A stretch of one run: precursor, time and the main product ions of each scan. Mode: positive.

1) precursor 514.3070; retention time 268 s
Mz = 514.304 | abundance = 100
Mz = 512.332 | abundance = 5
Mz = 511.828 | abundance = 12
Mz = 511.291 | abundance = 5
Mz = 495.175 | abundance = 3
Mz = 235.152 | abundance = 3
Mz = 209.133 | abundance = 3
Mz = 199.096 | abundance = 3
Mz = 178.121 | abundance = 3
Mz = 177.110 | abundance = 3
Mz = 147.102 | abundance = 12
Mz = 133.083 | abundance = 4
Mz = 103.074 | abundance = 8
Mz = 89.061 | abundance = 3

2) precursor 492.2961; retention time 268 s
Mz = 492.290 | abundance = 100
Mz = 490.312 | abundance = 8
Mz = 489.775 | abundance = 9
Mz = 489.278 | abundance = 14
Mz = 268.159 | abundance = 6
Mz = 219.120 | abundance = 6
Mz = 202.117 | abundance = 7
Mz = 191.125 | abundance = 7
Mz = 177.114 | abundance = 8
Mz = 158.090 | abundance = 6
Mz = 147.101 | abundance = 16
Mz = 133.088 | abundance = 12
Mz = 117.093 | abundance = 10
Mz = 103.075 | abundance = 23

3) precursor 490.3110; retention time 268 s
Mz = 490.315 | abundance = 20
Mz = 300.868 | abundance = 12
Mz = 239.148 | abundance = 16
Mz = 209.143 | abundance = 24
Mz = 191.124 | abundance = 19
Mz = 177.116 | abundance = 18
Mz = 175.095 | abundance = 12
Mz = 165.111 | abundance = 14
Mz = 162.106 | abundance = 11
Mz = 161.117 | abundance = 16
Mz = 147.104 | abundance = 66
Mz = 133.086 | abundance = 33
Mz = 117.092 | abundance = 77
Mz = 103.075 | abundance = 100

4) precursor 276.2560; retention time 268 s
Mz = 276.253 | abundance = 100
Mz = 258.989 | abundance = 9
Mz = 258.930 | abundance = 7
Mz = 257.964 | abundance = 10
Mz = 257.264 | abundance = 9
Mz = 236.951 | abundance = 7
Mz = 234.928 | abundance = 8
Mz = 228.229 | abundance = 8
Mz = 218.148 | abundance = 11
Mz = 214.219 | abundance = 11
Mz = 212.920 | abundance = 11
Mz = 197.139 | abundance = 9
Mz = 188.026 | abundance = 13
Mz = 93.073 | abundance = 9

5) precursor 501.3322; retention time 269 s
Mz = 324.214 | abundance = 14
Mz = 253.163 | abundance = 15
Mz = 221.137 | abundance = 22
Mz = 209.137 | abundance = 14
Mz = 202.124 | abundance = 13
Mz = 191.128 | abundance = 20
Mz = 177.112 | abundance = 29
Mz = 175.100 | abundance = 24
Mz = 161.115 | abundance = 33
Mz = 147.102 | abundance = 100
Mz = 133.086 | abundance = 48
Mz = 117.093 | abundance = 63
Mz = 103.075 | abundance = 60
Mz = 89.062 | abundance = 22

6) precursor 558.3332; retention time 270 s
Mz = 558.332 | abundance = 100
Mz = 556.358 | abundance = 11
Mz = 555.851 | abundance = 17
Mz = 555.322 | abundance = 6
Mz = 451.248 | abundance = 3
Mz = 267.177 | abundance = 3
Mz = 235.163 | abundance = 3
Mz = 202.117 | abundance = 3
Mz = 177.110 | abundance = 10
Mz = 165.099 | abundance = 3
Mz = 147.102 | abundance = 12
Mz = 133.085 | abundance = 8
Mz = 117.092 | abundance = 6
Mz = 103.077 | abundance = 18

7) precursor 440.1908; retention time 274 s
Mz = 440.189 | abundance = 100
Mz = 437.249 | abundance = 58
Mz = 436.089 | abundance = 39
Mz = 431.181 | abundance = 98
Mz = 374.811 | abundance = 40
Mz = 350.022 | abundance = 41
Mz = 342.400 | abundance = 52
Mz = 304.098 | abundance = 36
Mz = 279.882 | abundance = 38
Mz = 251.170 | abundance = 37
Mz = 234.114 | abundance = 36
Mz = 191.016 | abundance = 42
Mz = 158.987 | abundance = 39
Mz = 103.076 | abundance = 57

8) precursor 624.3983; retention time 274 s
Mz = 622.383 | abundance = 36
Mz = 622.032 | abundance = 74
Mz = 621.888 | abundance = 28
Mz = 621.366 | abundance = 33
Mz = 417.356 | abundance = 23
Mz = 177.113 | abundance = 18
Mz = 173.113 | abundance = 19
Mz = 166.113 | abundance = 17
Mz = 165.112 | abundance = 17
Mz = 161.118 | abundance = 47
Mz = 147.103 | abundance = 32
Mz = 133.086 | abundance = 40
Mz = 117.095 | abundance = 29
Mz = 103.075 | abundance = 100

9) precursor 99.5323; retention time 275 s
Mz = 96.012 | abundance = 100
Mz = 88.025 | abundance = 61
Mz = 80.991 | abundance = 66

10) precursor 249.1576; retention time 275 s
Mz = 249.160 | abundance = 100
Mz = 246.176 | abundance = 14
Mz = 232.935 | abundance = 10
Mz = 230.932 | abundance = 36
Mz = 214.944 | abundance = 17
Mz = 214.868 | abundance = 17
Mz = 193.972 | abundance = 15
Mz = 192.111 | abundance = 19
Mz = 186.946 | abundance = 16
Mz = 158.091 | abundance = 18
Mz = 154.089 | abundance = 17
Mz = 144.115 | abundance = 5
Mz = 115.100 | abundance = 13
Mz = 109.099 | abundance = 17

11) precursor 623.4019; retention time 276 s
Mz = 623.399 | abundance = 100
Mz = 621.838 | abundance = 5
Mz = 621.371 | abundance = 6
Mz = 569.979 | abundance = 4
Mz = 531.108 | abundance = 4
Mz = 387.229 | abundance = 5
Mz = 370.372 | abundance = 5
Mz = 323.386 | abundance = 4
Mz = 191.962 | abundance = 4
Mz = 177.113 | abundance = 6
Mz = 161.122 | abundance = 4
Mz = 147.102 | abundance = 5
Mz = 118.092 | abundance = 4
Mz = 103.077 | abundance = 4

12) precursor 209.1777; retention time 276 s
Mz = 193.129 | abundance = 25
Mz = 190.109 | abundance = 86
Mz = 189.137 | abundance = 30
Mz = 185.060 | abundance = 25
Mz = 158.094 | abundance = 60
Mz = 147.116 | abundance = 20
Mz = 146.115 | abundance = 20
Mz = 144.100 | abundance = 20
Mz = 130.099 | abundance = 67
Mz = 125.060 | abundance = 22
Mz = 99.042 | abundance = 22
Mz = 97.076 | abundance = 22
Mz = 85.102 | abundance = 100
Mz = 84.083 | abundance = 22

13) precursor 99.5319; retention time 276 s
Mz = 88.023 | abundance = 100

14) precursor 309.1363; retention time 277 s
Mz = 309.139 | abundance = 100
Mz = 307.185 | abundance = 22
Mz = 300.907 | abundance = 24
Mz = 299.900 | abundance = 24
Mz = 287.148 | abundance = 16
Mz = 281.892 | abundance = 28
Mz = 269.910 | abundance = 26
Mz = 257.983 | abundance = 18
Mz = 257.049 | abundance = 21
Mz = 233.068 | abundance = 27
Mz = 229.084 | abundance = 19
Mz = 202.110 | abundance = 27
Mz = 147.042 | abundance = 19
Mz = 101.071 | abundance = 29

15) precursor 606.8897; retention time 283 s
Mz = 604.914 | abundance = 25
Mz = 604.410 | abundance = 31
Mz = 239.146 | abundance = 13
Mz = 235.160 | abundance = 15
Mz = 205.145 | abundance = 12
Mz = 191.129 | abundance = 32
Mz = 175.100 | abundance = 12
Mz = 161.116 | abundance = 41
Mz = 147.103 | abundance = 63
Mz = 133.086 | abundance = 32
Mz = 117.091 | abundance = 85
Mz = 104.078 | abundance = 15
Mz = 103.075 | abundance = 100
Mz = 89.060 | abundance = 19

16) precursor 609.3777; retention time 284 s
Mz = 607.383 | abundance = 52
Mz = 606.887 | abundance = 100
Mz = 606.349 | abundance = 19
Mz = 573.847 | abundance = 16
Mz = 225.100 | abundance = 21
Mz = 221.184 | abundance = 17
Mz = 177.116 | abundance = 21
Mz = 147.107 | abundance = 31
Mz = 133.088 | abundance = 36
Mz = 131.110 | abundance = 32
Mz = 131.072 | abundance = 21
Mz = 121.083 | abundance = 15
Mz = 103.077 | abundance = 80
Mz = 89.062 | abundance = 31

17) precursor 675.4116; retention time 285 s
Mz = 675.404 | abundance = 100
Mz = 673.428 | abundance = 21
Mz = 672.948 | abundance = 14
Mz = 672.903 | abundance = 11
Mz = 607.158 | abundance = 7
Mz = 422.840 | abundance = 7
Mz = 371.907 | abundance = 12
Mz = 179.127 | abundance = 7
Mz = 161.119 | abundance = 8
Mz = 147.102 | abundance = 21
Mz = 133.095 | abundance = 13
Mz = 129.101 | abundance = 7
Mz = 117.090 | abundance = 9
Mz = 103.074 | abundance = 21

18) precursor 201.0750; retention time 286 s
Mz = 154.618 | abundance = 100

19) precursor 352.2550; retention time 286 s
Mz = 352.253 | abundance = 100
Mz = 350.201 | abundance = 48
Mz = 350.148 | abundance = 25
Mz = 347.205 | abundance = 18
Mz = 341.404 | abundance = 38
Mz = 337.900 | abundance = 16
Mz = 331.904 | abundance = 28
Mz = 331.219 | abundance = 66
Mz = 272.035 | abundance = 25
Mz = 269.922 | abundance = 32
Mz = 247.086 | abundance = 22
Mz = 225.918 | abundance = 22
Mz = 191.062 | abundance = 27
Mz = 184.063 | abundance = 36

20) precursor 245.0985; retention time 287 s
Mz = 245.100 | abundance = 100
Mz = 243.292 | abundance = 13
Mz = 233.945 | abundance = 2
Mz = 231.080 | abundance = 16
Mz = 217.096 | abundance = 7
Mz = 209.198 | abundance = 10
Mz = 198.059 | abundance = 13

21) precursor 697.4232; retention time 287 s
Mz = 695.475 | abundance = 56
Mz = 694.933 | abundance = 51
Mz = 621.732 | abundance = 55
Mz = 430.835 | abundance = 44
Mz = 425.730 | abundance = 55
Mz = 350.864 | abundance = 49
Mz = 339.044 | abundance = 45
Mz = 327.881 | abundance = 44
Mz = 324.138 | abundance = 55
Mz = 227.061 | abundance = 55
Mz = 153.088 | abundance = 46
Mz = 133.087 | abundance = 100
Mz = 117.117 | abundance = 55
Mz = 89.061 | abundance = 84

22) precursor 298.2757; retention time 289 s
Mz = 298.279 | abundance = 66
Mz = 283.175 | abundance = 45
Mz = 282.269 | abundance = 15
Mz = 281.266 | abundance = 35
Mz = 280.262 | abundance = 100
Mz = 279.240 | abundance = 16
Mz = 267.922 | abundance = 19
Mz = 263.239 | abundance = 16
Mz = 260.907 | abundance = 19
Mz = 241.180 | abundance = 17
Mz = 234.076 | abundance = 19
Mz = 227.886 | abundance = 15
Mz = 224.904 | abundance = 16
Mz = 179.140 | abundance = 14

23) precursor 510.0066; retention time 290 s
Mz = 508.010 | abundance = 24
Mz = 507.803 | abundance = 16
Mz = 507.501 | abundance = 73
Mz = 507.315 | abundance = 77
Mz = 506.811 | abundance = 100
Mz = 500.073 | abundance = 16
Mz = 498.499 | abundance = 74
Mz = 467.827 | abundance = 23
Mz = 451.491 | abundance = 14
Mz = 416.163 | abundance = 17
Mz = 292.155 | abundance = 14
Mz = 205.131 | abundance = 15
Mz = 187.075 | abundance = 14
Mz = 133.089 | abundance = 17

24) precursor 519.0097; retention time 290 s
Mz = 516.673 | abundance = 42
Mz = 507.514 | abundance = 56
Mz = 498.505 | abundance = 69
Mz = 485.565 | abundance = 37
Mz = 484.311 | abundance = 60
Mz = 404.491 | abundance = 44
Mz = 374.210 | abundance = 46
Mz = 347.196 | abundance = 35
Mz = 320.662 | abundance = 39
Mz = 301.931 | abundance = 40
Mz = 196.124 | abundance = 39
Mz = 147.106 | abundance = 40
Mz = 117.092 | abundance = 90
Mz = 103.075 | abundance = 100

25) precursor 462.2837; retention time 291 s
Mz = 462.283 | abundance = 100
Mz = 460.775 | abundance = 7
Mz = 460.301 | abundance = 14
Mz = 459.776 | abundance = 14
Mz = 459.272 | abundance = 12
Mz = 428.851 | abundance = 7
Mz = 428.518 | abundance = 5
Mz = 194.118 | abundance = 7
Mz = 189.122 | abundance = 5
Mz = 177.113 | abundance = 11
Mz = 161.118 | abundance = 15
Mz = 147.104 | abundance = 17
Mz = 117.092 | abundance = 11
Mz = 103.077 | abundance = 17

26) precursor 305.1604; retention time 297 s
Mz = 305.158 | abundance = 100
Mz = 300.904 | abundance = 4
Mz = 296.150 | abundance = 11
Mz = 286.143 | abundance = 7
Mz = 285.279 | abundance = 6
Mz = 276.848 | abundance = 7
Mz = 263.219 | abundance = 5
Mz = 263.176 | abundance = 3
Mz = 263.085 | abundance = 6
Mz = 203.924 | abundance = 9
Mz = 189.062 | abundance = 5
Mz = 124.118 | abundance = 7
Mz = 115.960 | abundance = 2

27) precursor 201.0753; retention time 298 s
Mz = 201.074 | abundance = 100
Mz = 198.251 | abundance = 10
Mz = 195.000 | abundance = 4
Mz = 191.100 | abundance = 6
Mz = 186.137 | abundance = 11
Mz = 179.996 | abundance = 9
Mz = 159.969 | abundance = 10
Mz = 142.979 | abundance = 11

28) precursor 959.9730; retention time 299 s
Mz = 959.961 | abundance = 100
Mz = 957.082 | abundance = 17
Mz = 872.160 | abundance = 23
Mz = 823.146 | abundance = 15
Mz = 801.207 | abundance = 16
Mz = 783.933 | abundance = 17
Mz = 707.604 | abundance = 17
Mz = 691.725 | abundance = 24
Mz = 618.717 | abundance = 19
Mz = 608.805 | abundance = 20
Mz = 600.534 | abundance = 17
Mz = 593.189 | abundance = 16
Mz = 492.115 | abundance = 20
Mz = 273.167 | abundance = 23

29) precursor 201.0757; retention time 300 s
Mz = 201.072 | abundance = 100
Mz = 183.942 | abundance = 10
Mz = 182.982 | abundance = 10

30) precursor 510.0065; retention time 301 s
Mz = 508.004 | abundance = 48
Mz = 507.504 | abundance = 91
Mz = 498.493 | abundance = 81
Mz = 491.284 | abundance = 36
Mz = 487.164 | abundance = 37
Mz = 462.258 | abundance = 39
Mz = 414.313 | abundance = 38
Mz = 408.500 | abundance = 36
Mz = 247.086 | abundance = 40
Mz = 199.108 | abundance = 36
Mz = 191.128 | abundance = 35
Mz = 147.106 | abundance = 52
Mz = 133.090 | abundance = 100
Mz = 103.075 | abundance = 51

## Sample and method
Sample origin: Homo sapiens
Acquired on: maXis
This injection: extract: ethanol-water 1:1; clinical group: healthy; material: facial skin swab; method: C18 reverse phase, ESI positive, maXis
Project: Shiseido skin samples
